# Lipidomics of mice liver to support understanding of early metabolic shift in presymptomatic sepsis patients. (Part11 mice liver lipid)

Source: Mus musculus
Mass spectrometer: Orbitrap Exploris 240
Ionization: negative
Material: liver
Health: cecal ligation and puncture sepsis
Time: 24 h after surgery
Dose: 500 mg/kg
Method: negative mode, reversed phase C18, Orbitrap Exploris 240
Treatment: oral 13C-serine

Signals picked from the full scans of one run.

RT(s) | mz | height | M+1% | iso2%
1259 | 846.799 | 7.1e4 | - | -
1259 | 1003.780 | 6.9e4 | - | -
1259 | 528.852 | 6.0e4 | - | -
1260 | 203.087 | 3.3e5 | - | -
1260 | 918.806 | 2.5e5 | - | -
1260 | 741.860 | 1.7e5 | - | -
1260 | 352.912 | 1.7e5 | - | -
1260 | 784.831 | 1.5e5 | - | -
1260 | 793.864 | 1.4e5 | - | -
1260 | 787.846 | 1.3e5 | - | -
1260 | 639.856 | 1.3e5 | - | -
1260 | 1054.780 | 1.3e5 | - | -
1260 | 624.861 | 1.2e5 | - | -
1260 | 762.837 | 1.1e5 | - | -
1260 | 553.873 | 1.1e5 | - | -
1260 | 621.861 | 1.1e5 | - | -
1260 | 379.931 | 1.1e5 | - | -
1260 | 692.849 | 1.1e5 | - | -
1260 | 988.791 | 1.0e5 | - | -
1260 | 732.817 | 9.2e4 | - | -
1260 | 707.843 | 9.2e4 | - | -
1260 | 1100.773 | 9.1e4 | - | -
1260 | 393.894 | 9.0e4 | - | -
1260 | 284.925 | 8.8e4 | - | -
1260 | 557.834 | 8.1e4 | - | -
1260 | 830.823 | 8.0e4 | - | -
1260 | 689.847 | 7.5e4 | - | -
1260 | 376.952 | 7.5e4 | - | -
1260 | 936.779 | 7.4e4 | - | -
1260 | 1122.769 | 7.1e4 | - | -
1260 | 801.814 | 7.1e4 | - | -
1260 | 354.909 | 6.9e4 | - | -
1260 | 694.849 | 6.6e4 | - | -
1260 | 750.805 | 6.0e4 | - | -
1260 | 843.824 | 5.7e4 | - | -
1261 | 996.822 | 3.1e5 | - | -
1261 | 439.888 | 2.4e5 | - | -
1261 | 507.876 | 1.9e5 | - | -
1261 | 643.851 | 1.7e5 | - | -
1261 | 711.838 | 1.6e5 | - | -
1261 | 938.791 | 1.6e5 | - | -
1261 | 201.071 | 1.5e5 | - | -
1261 | 986.792 | 1.5e5 | - | -
1261 | 828.823 | 1.5e5 | - | -
1261 | 296.951 | 1.4e5 | - | -
1261 | 556.874 | 1.3e5 | - | -
1261 | 760.836 | 1.3e5 | - | -
1261 | 757.833 | 1.3e5 | - | -
1261 | 893.807 | 1.3e5 | - | -
1261 | 402.885 | 1.2e5 | - | -
1261 | 1138.742 | 1.1e5 | - | -
1261 | 964.798 | 1.1e5 | - | -
1261 | 575.863 | 1.0e5 | - | -
1261 | 311.944 | 8.3e4 | - | -
1261 | 1206.733 | 8.2e4 | - | -
1261 | 1148.774 | 7.1e4 | - | -
1261 | 940.794 | 6.2e4 | - | -
1261 | 701.807 | 5.8e4 | - | -
1261 | 371.901 | 3.0e5 | - | -
1261 | 838.853 | 2.8e5 | 30 | 36
1261 | 922.817 | 2.7e5 | - | -
1261 | 944.810 | 2.5e5 | - | -
1261 | 730.822 | 2.4e5 | - | -
1261 | 343.995 | 2.1e5 | - | -
1261 | 906.841 | 2.0e5 | - | -
1261 | 1012.795 | 2.0e5 | - | -
1261 | 400.909 | 1.9e5 | - | -
1261 | 203.074 | 1.8e5 | - | -
1261 | 1064.810 | 1.7e5 | - | -
1261 | 1080.784 | 1.7e5 | - | -
1261 | 870.802 | 1.6e5 | - | -
1261 | 844.804 | 1.5e5 | - | -
1261 | 847.812 | 1.5e5 | - | -
1261 | 1132.797 | 1.4e5 | - | -
1261 | 824.808 | 1.4e5 | 76 | -
1261 | 1042.814 | 1.2e5 | - | -
1261 | 779.824 | 1.2e5 | - | -
1261 | 896.810 | 1.1e5 | - | -
1261 | 1056.776 | 1.1e5 | - | -
1261 | 396.891 | 1.0e5 | - | -
1261 | 1126.778 | 1.0e5 | - | -
1261 | 727.811 | 9.9e4 | - | -
1261 | 488.886 | 8.5e4 | - | -
1261 | 476.921 | 7.6e4 | - | -
1261 | 924.755 | 7.3e4 | - | -
1261 | 408.933 | 6.8e4 | - | -
1262 | 990.803 | 2.8e5 | 36 | -
1262 | 934.785 | 2.8e5 | - | -
1262 | 734.828 | 2.0e5 | 32 | -
1262 | 1058.792 | 2.0e5 | - | -
1262 | 666.841 | 1.9e5 | - | -
1262 | 332.922 | 1.8e5 | - | -
1262 | 974.828 | 1.5e5 | - | -
1262 | 756.820 | 1.5e5 | - | -
1262 | 950.764 | 1.4e5 | - | -
1262 | 892.795 | 1.4e5 | - | -
1262 | 960.782 | 1.3e5 | - | -
1262 | 688.833 | 1.3e5 | - | -
1262 | 1028.769 | 1.2e5 | - | -
1262 | 800.805 | 1.1e5 | - | -
1262 | 914.792 | 1.0e5 | - | -
1262 | 1048.767 | 9.9e4 | - | -
1262 | 900.822 | 9.3e4 | - | -
1262 | 659.824 | 8.0e4 | - | -
1262 | 264.934 | 7.9e4 | - | -
1262 | 773.807 | 7.7e4 | - | -
1262 | 1052.772 | 7.2e4 | - | -
1262 | 612.896 | 6.4e4 | - | -
1262 | 818.791 | 6.1e4 | - | -
1262 | 1002.773 | 2.0e5 | - | -
1262 | 802.816 | 1.8e5 | 67 | 41
1262 | 814.787 | 1.6e5 | - | -
1262 | 912.790 | 1.6e5 | - | -
1262 | 764.848 | 1.5e5 | - | -
1262 | 1070.759 | 1.3e5 | - | -
1262 | 1006.777 | 1.1e5 | 82 | -
1262 | 1074.767 | 1.1e5 | - | -
1262 | 916.799 | 1.1e5 | - | -
1262 | 984.784 | 9.9e4 | - | -
1262 | 347.003 | 8.5e4 | - | -
1262 | 1086.737 | 8.4e4 | 97 | -
1262 | 868.793 | 7.6e4 | - | -
1262 | 478.921 | 5.9e4 | - | -
1263 | 866.797 | 2.0e5 | - | -
1263 | 598.854 | 1.6e5 | - | -
1263 | 882.774 | 1.5e5 | - | -
1263 | 620.846 | 1.3e5 | - | -
1263 | 530.867 | 1.2e5 | - | -
1263 | 1064.745 | 1.0e5 | - | -
1263 | 980.778 | 1.0e5 | - | -
1263 | 1132.728 | 8.7e4 | - | -
1263 | 778.814 | 8.1e4 | - | -
1263 | 636.889 | 6.6e4 | - | -
1263 | 682.816 | 6.0e4 | - | -
1263 | 1230.717 | 6.0e4 | - | -
1264 | 594.854 | 2.6e5 | - | -
1264 | 526.867 | 2.5e5 | - | -
1264 | 798.811 | 2.3e5 | - | -
1264 | 458.880 | 2.2e5 | - | -
1264 | 860.785 | 1.6e5 | - | -
1264 | 776.817 | 1.5e5 | - | -
1264 | 848.811 | 1.5e5 | - | -
1264 | 724.811 | 1.5e5 | - | -
1264 | 792.799 | 1.4e5 | - | -
1264 | 628.873 | 1.4e5 | - | -
1264 | 928.774 | 1.4e5 | - | -
1264 | 708.829 | 1.4e5 | - | -
1264 | 560.886 | 1.3e5 | - | -
1264 | 696.860 | 1.2e5 | - | -
1264 | 610.828 | 1.2e5 | - | -
1264 | 644.850 | 1.2e5 | - | -
1264 | 504.869 | 1.1e5 | - | -
1264 | 996.759 | 1.1e5 | 64 | -
1264 | 712.837 | 1.0e5 | - | -
1264 | 614.896 | 8.3e4 | - | -
1264 | 462.880 | 8.1e4 | - | -
1264 | 826.816 | 8.0e4 | - | -
1264 | 1223.717 | 7.4e4 | - | -
1264 | 546.909 | 5.9e4 | - | -
1264 | 390.892 | 2.0e5 | - | -
1264 | 588.837 | 1.5e5 | - | -
1264 | 656.825 | 1.5e5 | - | -
1264 | 792.794 | 1.5e5 | - | -
1264 | 640.842 | 1.4e5 | - | -
1264 | 678.815 | 1.1e5 | - | -
1264 | 944.749 | 7.9e4 | - | -
1264 | 474.853 | 7.8e4 | - | -
1264 | 672.798 | 6.4e4 | - | -
1264 | 804.769 | 6.1e4 | - | -
1264 | 233.931 | 5.9e4 | - | -
1264 | 391.887 | 5.7e4 | - | -
1265 | 322.904 | 2.6e5 | - | -
1265 | 906.780 | 6.3e4 | - | -
1266 | 420.841 | 1.3e5 | - | -
1266 | 572.854 | 1.1e5 | - | -
1266 | 634.829 | 8.2e4 | - | -
1266 | 542.840 | 8.1e4 | - | -
1266 | 922.757 | 7.6e4 | - | -
1266 | 464.836 | 6.9e4 | - | -
1266 | 410.812 | 6.7e4 | - | -
1266 | 990.744 | 5.9e4 | - | -
1266 | 662.779 | 5.7e4 | - | -
1267 | 492.898 | 1.4e5 | - | -
1267 | 520.850 | 1.2e5 | - | -
1267 | 260.873 | 7.4e4 | - | -
1267 | 436.883 | 6.5e4 | - | -
1268 | 452.862 | 1.3e5 | - | -
1268 | 702.816 | 7.7e4 | - | -
1268 | 204.940 | 7.1e4 | - | -
1268 | 566.841 | 6.9e4 | - | -
1268 | 854.767 | 6.2e4 | - | -
1268 | 202.940 | 6.0e4 | - | -
1268 | 740.785 | 5.8e4 | - | -
1269 | 384.875 | 1.3e5 | - | -
1269 | 232.922 | 6.5e4 | - | -
1270 | 200.859 | 1.1e5 | - | -
1270 | 212.911 | 1.0e5 | - | -
1270 | 718.793 | 6.2e4 | 47 | -
1271 | 239.949 | 2.1e5 | - | -
1271 | 352.853 | 1.3e5 | - | -
